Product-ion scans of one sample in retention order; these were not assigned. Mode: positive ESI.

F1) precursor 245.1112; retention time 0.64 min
mz,intensity
110.0523,3
136.0569,5
137.0647,32
138.0487,5
138.0711,6
149.0659,4
150.0731,19
151.0806,9
153.0598,6
155.0525,3
155.0764,8
163.0821,9
166.0689,4
167.0764,3
168.0845,6
169.0687,3
183.0720,6
184.0801,25
185.0871,6
186.0961,100
187.0984,8
197.0885,3
199.0677,6
199.1039,6
209.0891,10
230.0871,28
231.0909,2
245.1107,47

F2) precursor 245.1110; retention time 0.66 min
mz,intensity
110.0527,5
122.0530,3
123.0591,3
136.0560,5
137.0648,39
138.0491,6
138.0709,8
149.0660,5
150.0733,24
151.0811,9
153.0608,6
155.0521,3
155.0763,8
163.0813,10
166.0687,6
168.0625,3
168.0838,8
169.0694,3
183.0730,7
184.0798,28
185.0864,7
186.0958,100
187.0996,9
199.0678,6
199.1046,6
209.0881,11
230.0868,26
245.1107,44

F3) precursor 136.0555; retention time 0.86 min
mz,intensity
82.0302,5
92.0158,14
94.0310,9
109.0430,4
110.0275,23
119.0280,100
120.0127,3
120.0300,6
136.0554,31

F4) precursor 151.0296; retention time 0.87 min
mz,intensity
82.0042,7
82.0293,7
86.9848,11
92.9986,11
107.0328,7
110.0051,7
110.0270,70
110.9679,5
128.0117,17
128.0386,9
128.9780,6
134.0390,16
135.0237,100

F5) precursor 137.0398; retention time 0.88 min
mz,intensity
82.0301,12
83.0138,1
92.0156,14
92.9978,1
93.0214,1
94.0311,13
95.0347,1
100.0168,1
109.0430,3
110.0273,33
111.0299,3
119.0282,100
120.0138,3
120.0302,6
128.0434,1
137.0397,56

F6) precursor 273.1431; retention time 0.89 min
mz,intensity
137.0648,6
137.1001,4
138.0487,4
139.0790,4
151.0827,4
154.0796,4
155.9673,4
158.0767,4
163.0800,9
165.0973,22
166.0802,4
167.0832,4
168.0591,8
172.0924,11
181.0900,5
183.1088,13
185.0886,9
186.0990,5
196.1157,5
199.1044,25
211.1032,6
212.1110,11
213.1191,10
214.1280,100
215.1302,13
227.0988,5
258.1191,32
273.1424,51

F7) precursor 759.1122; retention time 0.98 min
mz,intensity
121.0578,38
122.0612,3
136.0555,1
138.0853,18
139.0882,1
540.0064,4
622.0291,100
623.0312,14
624.0316,2

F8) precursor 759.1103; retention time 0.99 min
mz,intensity
103.0472,1
121.0577,35
122.0614,3
136.0553,1
138.0855,16
139.0875,1
477.9881,2
540.0057,2
622.0280,100
623.0305,15
624.0369,2

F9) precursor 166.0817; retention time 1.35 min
mz,intensity
77.0270,5
84.9509,9
91.0456,8
93.0608,13
103.0458,81
104.0481,10
120.0738,100

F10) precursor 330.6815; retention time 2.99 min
mz,intensity
84.0355,40
84.0715,37
85.0394,6
86.0866,13
87.0900,4
102.0464,38
110.0538,8
115.0797,5
128.0625,5
129.0952,100
130.0793,8
132.0950,19
147.1047,5
155.0761,38
173.0879,33
183.0724,6
195.1077,4
197.1257,4
201.0819,8
203.1373,4
240.1317,21
243.1317,5
243.1709,4
258.1461,6
260.1939,18

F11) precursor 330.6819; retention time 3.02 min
mz,intensity
84.0356,26
84.0708,45
86.0874,18
102.0465,63
111.0842,5
120.0752,11
128.0649,7
129.0959,100
130.0822,6
130.1006,11
132.0945,16
155.0762,45
171.1078,5
171.1418,6
173.0877,40
197.1255,12
201.0849,6
240.1313,22
243.1336,9
258.1451,11
260.1964,9

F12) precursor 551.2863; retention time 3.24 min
mz,intensity
84.0352,34
101.0624,35
102.0469,23
117.0950,18
126.0480,27
159.1075,58
169.0550,17
171.0713,46
172.0682,27
181.0561,26
186.0841,17
187.1043,20
189.0826,64
199.0679,100
217.0791,56
228.1313,27
246.1550,36
251.1098,16
268.1329,21
280.1275,16
283.1021,20
298.1382,42
300.1267,23
357.1884,32
368.1926,25
374.2143,49
384.7121,29
487.2986,29

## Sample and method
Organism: Kyphosus hawaiiensis
MS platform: maXis
Preparation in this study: Gut section extracts analysed by untargeted LC-MS/MS on a maXis qTOF instrument; extraction blanks included.
Run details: treatment: mixed Sargassum and Gracilaria diet; material: stomach; setting: farmed
Study: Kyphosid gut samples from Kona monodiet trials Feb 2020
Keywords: fish, seaweed, digestion, metabolomics
Repository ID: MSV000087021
